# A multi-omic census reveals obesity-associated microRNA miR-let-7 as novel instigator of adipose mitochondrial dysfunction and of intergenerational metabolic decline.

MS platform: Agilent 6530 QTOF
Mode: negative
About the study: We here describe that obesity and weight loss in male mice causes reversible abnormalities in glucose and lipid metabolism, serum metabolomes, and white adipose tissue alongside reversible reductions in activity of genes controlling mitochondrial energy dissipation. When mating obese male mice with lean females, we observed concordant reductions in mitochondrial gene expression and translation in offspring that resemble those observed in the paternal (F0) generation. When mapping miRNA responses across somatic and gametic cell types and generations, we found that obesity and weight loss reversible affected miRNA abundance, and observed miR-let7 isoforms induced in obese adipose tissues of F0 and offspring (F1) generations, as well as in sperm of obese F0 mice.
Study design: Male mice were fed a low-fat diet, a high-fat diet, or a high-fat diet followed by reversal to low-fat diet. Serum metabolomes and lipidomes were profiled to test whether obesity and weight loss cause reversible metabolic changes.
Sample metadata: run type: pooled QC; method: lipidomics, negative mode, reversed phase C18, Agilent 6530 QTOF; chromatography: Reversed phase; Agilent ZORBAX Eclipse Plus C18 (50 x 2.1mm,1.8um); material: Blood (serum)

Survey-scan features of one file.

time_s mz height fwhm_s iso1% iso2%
288 450.151 1.2e3 3 - -
288 1478.873 1.2e3 5 82 -
288 448.996 1.1e3 3 - -
288 142.115 1.1e3 6 - -
288 913.718 1.1e3 4 - -
288 165.039 1.1e3 11 - -
288 104.034 1.1e3 5 - -
288 529.462 1.1e3 10 - -
289 482.151 3.1e3 7 - -
289 501.376 3.1e3 6 - -
289 325.183 3.0e3 8 28 -
289 387.219 3.0e3 8 - -
289 335.033 2.7e3 11 - -
289 276.992 2.7e3 9 - -
289 101.020 2.4e3 8 - -
289 297.150 1.9e3 7 - -
289 621.000 1.8e3 7 - -
289 485.278 1.6e3 7 - -
289 447.036 1.6e3 9 - -
289 558.457 1.5e3 28 - -
289 425.256 1.5e3 6 - -
289 363.142 1.5e3 7 - -
289 110.976 1.5e3 4 - -
289 296.101 1.3e3 4 - -
289 493.373 1.3e3 4 - -
289 397.325 1.2e3 4 - -
289 393.168 1.2e3 6 - -
289 419.231 1.2e3 9 - -
289 703.000 1.1e3 7 - -
289 187.019 1.1e3 7 - -
289 200.056 1.1e3 9 - -
289 500.382 1.1e3 3 - -
289 573.389 1.1e3 5 - -
289 374.992 3.2e3 12 - -
289 423.131 3.2e3 3 - -
289 155.003 3.2e3 13 - -
289 503.371 2.9e3 7 44 -
289 483.139 2.6e3 5 - -
289 297.082 2.6e3 8 - -
289 359.186 2.6e3 8 - -
289 234.975 2.3e3 15 - -
289 209.005 2.3e3 10 - -
289 139.006 2.3e3 8 - -
289 118.969 2.2e3 6 - -
289 381.231 2.1e3 8 - -
289 186.038 1.9e3 10 - -
289 212.094 1.9e3 8 - -
289 198.026 1.9e3 5 - -
289 365.264 1.9e3 11 - -
289 391.176 1.8e3 6 - -
289 242.068 1.7e3 8 - -
289 820.550 1.7e3 5 - -
289 455.013 1.6e3 6 - -
289 173.079 1.6e3 5 - -
289 529.297 1.5e3 7 - -
289 210.039 1.5e3 8 - -
289 169.014 1.5e3 4 - -
289 435.180 1.4e3 6 - -
289 403.123 1.4e3 5 - -
289 431.174 1.4e3 7 - -
289 359.002 1.4e3 12 - -
289 417.035 1.4e3 11 - -
289 269.126 1.4e3 10 - -
289 249.148 1.4e3 3 - -
289 160.976 1.2e3 9 - -
289 225.997 1.2e3 3 - -
289 709.020 1.2e3 7 - -
289 129.053 1.1e3 6 - -
289 258.060 1.1e3 6 - -
290 538.998 3.0e3 8 - -
290 763.588 2.9e3 5 - -
290 373.011 2.9e3 8 - -
290 150.999 2.8e3 12 - -
290 456.995 2.8e3 9 - -
290 627.017 2.5e3 7 - -
290 347.148 2.3e3 8 - -
290 365.031 2.1e3 9 - -
290 335.218 2.1e3 26 - -
290 797.553 2.1e3 7 - -
290 401.234 2.0e3 4 - -
290 363.325 1.8e3 4 - -
290 221.001 1.7e3 11 - -
290 361.127 1.7e3 5 - -
290 203.031 1.5e3 9 - -
290 202.032 1.5e3 11 - -
290 280.103 1.5e3 9 - -
290 869.582 1.4e3 7 53 -
290 157.082 1.4e3 21 - -
290 435.183 1.2e3 7 - -
290 740.525 1.2e3 13 - -
290 529.454 1.2e3 7 - -
290 349.128 1.1e3 5 - -
290 430.156 2.8e3 13 - -
290 325.310 2.5e3 14 - -
290 855.540 2.4e3 5 - -
290 224.032 2.4e3 5 - -
290 135.029 2.4e3 8 - -
290 551.032 2.4e3 9 - -
290 382.132 1.9e3 4 - -
290 884.563 1.8e3 4 - -
290 134.046 1.7e3 8 - -
290 415.305 1.4e3 42 - -
290 473.278 1.3e3 11 - -
290 195.996 1.3e3 4 - -
290 156.027 1.2e3 8 - -
290 361.232 1.1e3 11 - -
291 557.455 2.6e3 24 - -
291 215.034 1.7e3 6 - -
291 254.219 1.6e3 34 - -
291 130.943 1.5e3 8 - -
291 821.547 1.5e3 8 65 -
291 220.080 1.4e3 9 - -
291 195.992 1.3e3 8 - -
291 321.003 1.3e3 12 - -
291 169.060 1.2e3 4 - -
291 1051.580 1.2e3 4 - -
291 100.040 1.1e3 9 - -
291 489.278 2.8e3 72 - -
291 363.320 1.9e3 8 - -
291 376.178 1.7e3 3 - -
291 173.041 1.5e3 6 - -
291 922.572 1.3e3 8 - -
291 589.374 1.2e3 7 - -
291 770.547 1.1e3 9 - -
292 797.537 2.5e3 4 56 -
292 269.088 2.2e3 24 - -
292 240.976 1.2e3 10 - -
293 1002.569 1.4e3 14 71 -
293 579.411 1.4e3 11 - -
293 794.538 1.2e3 10 - -
293 381.371 1.2e3 7 - -
293 221.068 1.1e3 3 - -
294 873.567 3.2e3 9 - -
294 826.560 3.1e3 9 - -
294 850.561 1.7e3 11 64 -
294 466.311 1.7e3 3 - -
294 212.099 1.5e3 16 - -
294 235.131 1.3e3 8 - -
294 672.522 1.2e3 5 - -
294 475.210 2.0e3 25 - -
294 1036.571 1.4e3 5 - -
295 466.309 1.5e3 117 - -
295 579.404 1.2e3 9 - -
295 762.554 1.2e3 5 - -
295 874.566 1.5e3 6 - -
296 1004.580 2.8e3 9 - -
296 954.567 2.4e3 7 56 -
296 352.213 2.2e3 27 - -
296 827.565 1.8e3 9 - -
296 575.431 1.8e3 11 - -
296 998.565 1.3e3 8 66 -
296 292.033 1.2e3 6 - -
297 253.141 1.2e3 13 - -
297 761.561 3.0e3 3 - -
297 744.562 2.4e3 7 - -
297 780.559 2.2e3 7 47 -
297 225.006 2.2e3 4 - -
297 1005.586 2.0e3 7 - -
297 285.181 1.6e3 25 - -
298 285.178 1.5e3 4 - -
298 775.580 1.2e3 6 - -
298 874.568 1.2e3 7 - -
298 948.583 1.9e3 6 46 -
298 309.176 1.5e3 2 - -
298 426.364 1.4e3 29 - -
298 1086.583 1.3e3 8 - -
299 217.121 2.0e3 3 - -
299 895.574 1.5e3 8 - -
299 701.564 1.5e3 6 - -
299 994.579 1.8e3 7 66 28
300 1028.581 3.2e3 7 - -
300 871.570 2.4e3 8 - -
300 154.999 1.8e3 4 - -
300 1110.585 1.8e3 6 54 -
300 891.583 1.4e3 12 - -
300 1030.578 1.3e3 5 - -
300 971.580 2.1e3 7 - -
300 1022.563 1.2e3 8 68 -
301 224.025 3.2e3 13 - -
301 197.049 2.0e3 60 - -
301 1052.580 1.4e3 7 72 -
301 159.976 1.3e3 10 - -
301 1029.586 1.9e3 7 - -
301 778.553 1.4e3 8 - -
301 702.546 1.4e3 8 51 -
302 570.507 2.9e3 8 42 -
302 538.482 1.4e3 8 - -
302 276.993 1.9e3 8 - -
302 401.138 1.7e3 10 - -
303 282.251 2.7e3 42 - -
303 221.008 1.2e3 10 - -
303 225.002 2.6e3 4 - -
303 165.040 2.3e3 6 - -
303 439.377 1.9e3 16 - -
304 225.060 2.7e3 6 - -
304 240.063 2.4e3 4 - -
304 852.573 2.4e3 8 57 -
304 91.022 1.6e3 5 - -
304 253.031 1.6e3 6 - -
305 761.588 2.7e3 7 - -
305 1062.586 2.5e3 4 58 33
305 1138.572 1.2e3 4 71 -
305 874.555 1.2e3 5 - -
305 430.156 1.1e3 11 - -
305 568.493 1.9e3 7 44 -
305 1056.567 1.8e3 4 65 -
305 718.484 1.5e3 7 - -
305 737.501 1.2e3 6 - -
306 186.038 1.7e3 40 - -
306 160.059 1.3e3 4 - -
306 155.001 2.9e3 63 - -
306 1656.140 2.2e3 5 107 56
306 297.080 2.1e3 7 - -
306 217.122 2.0e3 7 - -
306 156.027 1.5e3 16 - -
306 203.027 1.5e3 27 - -
306 916.580 1.3e3 8 - -
307 688.492 2.0e3 6 - -
307 736.494 1.9e3 6 - -
307 309.179 1.9e3 8 - -
307 694.480 1.4e3 6 - -
307 210.040 1.1e3 5 - -
307 760.492 3.1e3 6 54 -
307 975.570 2.4e3 7 - -
307 421.326 1.4e3 5 - -
307 1480.889 1.2e3 9 - -
308 176.055 1.5e3 14 - -
308 810.510 3.1e3 4 65 21
308 449.150 1.6e3 23 - -
309 236.972 2.2e3 13 - -
309 830.578 1.3e3 7 83 98
309 830.569 1.5e3 8 76 89
309 1481.892 1.1e3 8 - -
310 135.029 1.7e3 11 - -
311 292.034 1.9e3 5 - -
311 309.175 1.8e3 4 - -
311 728.556 1.2e3 6 - -
311 850.561 2.9e3 8 68 -
312 778.540 1.8e3 10 - -
312 1670.136 1.5e3 5 122 71
312 845.568 1.1e3 6 - -
313 700.570 1.3e3 6 45 -
313 240.974 1.1e3 20 - -
314 219.004 1.2e3 27 - -
315 1022.565 1.3e3 9 68 -
315 421.328 1.8e3 9 34 -
315 309.179 1.4e3 2 - -
316 179.054 1.6e3 6 - -
316 998.565 2.4e3 9 61 -
316 579.399 1.2e3 15 - -
317 1004.581 2.9e3 7 60 -
317 269.096 1.5e3 4 - -
317 335.219 1.8e3 16 - -
317 1028.583 1.2e3 9 64 -
318 217.122 2.3e3 3 - -
318 594.508 2.0e3 7 40 -
318 195.084 1.2e3 9 - -
318 1626.162 1.7e3 14 79 -
319 365.265 1.7e3 39 - -
319 269.245 1.6e3 13 - -
319 768.552 3.2e3 19 - -
319 113.071 1.8e3 6 - -
320 447.343 2.7e3 6 28 -
320 896.573 2.1e3 12 - -
320 974.582 1.2e3 6 - -
320 926.598 3.0e3 4 33 -
320 655.528 2.8e3 7 53 -
320 577.445 2.1e3 9 45 -
320 212.096 1.6e3 15 - -
320 203.029 1.4e3 7 - -
320 253.033 1.3e3 10 - -
320 221.010 1.2e3 5 - -
321 744.588 1.7e3 7 - -
321 850.570 1.1e3 4 - -
321 973.595 2.2e3 6 - -
321 792.857 1.5e3 12 - -
321 1674.163 1.3e3 7 - -
323 1030.597 2.2e3 8 64 35
323 742.571 2.1e3 4 42 -
323 920.567 1.9e3 8 51 -
323 1650.165 1.8e3 10 89 -
323 292.034 1.4e3 4 - -
323 644.543 1.2e3 6 37 -
323 507.358 1.1e3 14 - -
323 1024.582 1.4e3 9 58 -
323 668.509 1.2e3 7 56 -
324 732.497 3.2e3 7 53 -
324 657.543 3.0e3 6 46 -
324 896.575 2.4e3 10 60 -
324 745.530 2.6e3 5 - -
324 269.087 1.8e3 3 - -
324 720.498 1.6e3 11 58 -
325 1000.580 2.1e3 13 56 -
325 288.010 1.5e3 2 - -
325 239.093 3.2e3 7 - -
325 225.005 1.7e3 3 - -
326 769.557 2.0e3 16 - -
326 1008.564 1.3e3 5 - -
326 138.019 1.2e3 19 - -
327 143.992 2.5e3 13 - -
327 306.025 1.9e3 12 - -
327 1088.597 1.4e3 6 61 -
327 341.112 1.3e3 6 - -
327 1082.581 1.2e3 11 65 -
327 335.034 1.1e3 4 - -
327 735.514 1.1e3 7 - -
328 269.091 1.8e3 2 - -
328 422.128 1.2e3 6 - -
328 912.594 1.7e3 6 75 -
328 469.028 1.4e3 7 - -
328 253.029 1.3e3 5 - -
328 722.512 1.2e3 11 - -
328 770.516 2.2e3 5 48 -
328 815.625 1.9e3 7 - -
328 734.510 1.9e3 8 - -
328 292.032 1.5e3 2 - -
328 221.007 1.2e3 5 - -
329 800.580 1.7e3 6 55 -
329 1602.166 1.5e3 7 92 49
329 747.522 1.4e3 3 54 -
330 746.530 2.9e3 13 - -
331 903.602 1.9e3 13 - -
331 803.592 1.2e3 4 - -
332 287.994 1.2e3 2 - -
332 1661.173 1.7e3 8 - -
332 269.243 1.3e3 5 - -
333 802.591 2.4e3 10 - -
333 217.122 2.0e3 14 - -
333 212.096 1.3e3 22 - -
334 1660.168 1.6e3 8 - -
334 236.971 1.3e3 7 - -
334 1662.178 1.1e3 7 - -
334 269.090 1.7e3 4 - -
334 269.125 1.1e3 5 - -
335 171.134 1.7e3 15 - -
335 928.535 1.3e3 7 56 -
335 851.598 2.0e3 10 - -
335 803.608 1.3e3 8 - -
336 977.585 2.2e3 12 - -
336 876.561 1.3e3 12 - -
336 165.040 2.5e3 6 - -
337 314.079 2.2e3 5 - -
337 202.031 1.2e3 14 - -
337 1064.600 2.4e3 9 63 -
337 1058.584 1.8e3 14 58 -
337 1140.586 1.4e3 10 77 -
338 240.059 1.5e3 4 - -
338 857.607 1.3e3 17 - -
338 225.005 1.9e3 9 - -
338 352.214 1.7e3 9 - -
338 644.528 1.6e3 6 - -
338 908.596 1.4e3 6 57 -
338 1146.603 1.2e3 7 58 -
339 453.393 2.3e3 20 41 -
339 101.002 1.9e3 19 - -
339 563.466 1.7e3 8 - -
339 320.998 1.3e3 8 - -
339 157.083 1.2e3 8 - -
339 645.522 1.1e3 5 - -
340 143.992 3.2e3 11 - -
340 285.180 1.8e3 20 - -
340 269.245 1.7e3 9 - -
340 373.011 1.6e3 8 - -
340 335.033 1.5e3 8 - -
340 353.209 1.5e3 49 - -
340 469.028 3.3e3 9 14 -
340 291.007 3.2e3 9 - -
340 224.024 2.7e3 14 - -
340 856.602 2.5e3 17 - -
340 894.610 1.1e3 10 - -
341 209.004 1.7e3 12 - -
341 545.014 1.5e3 10 - -
341 499.170 1.2e3 8 - -
341 780.521 2.3e3 7 - -
341 195.082 1.4e3 26 - -
342 1482.904 2.6e3 6 82 48
342 113.071 2.1e3 4 - -
342 422.130 1.8e3 7 - -
342 150.999 1.8e3 13 - -
342 253.032 1.7e3 11 - -
342 61.988 1.5e3 10 - -
342 203.029 1.3e3 7 - -
342 880.604 1.3e3 17 71 -
342 551.030 1.1e3 6 - -
342 910.523 2.7e3 5 56 -
342 489.278 1.9e3 31 - -
342 776.560 1.2e3 10 - -
342 874.598 1.1e3 2 - -
343 276.991 1.9e3 8 - -
343 992.529 1.7e3 5 65 -
343 340.126 1.6e3 18 - -
343 1032.614 1.2e3 10 - -
343 269.091 1.8e3 10 - -
343 341.111 1.6e3 10 - -
343 1166.603 1.4e3 6 59 -
343 781.516 1.2e3 6 - -
343 647.452 1.2e3 5 - -
344 1090.617 2.3e3 6 65 -
344 309.176 1.9e3 16 - -
344 798.527 1.7e3 8 - -
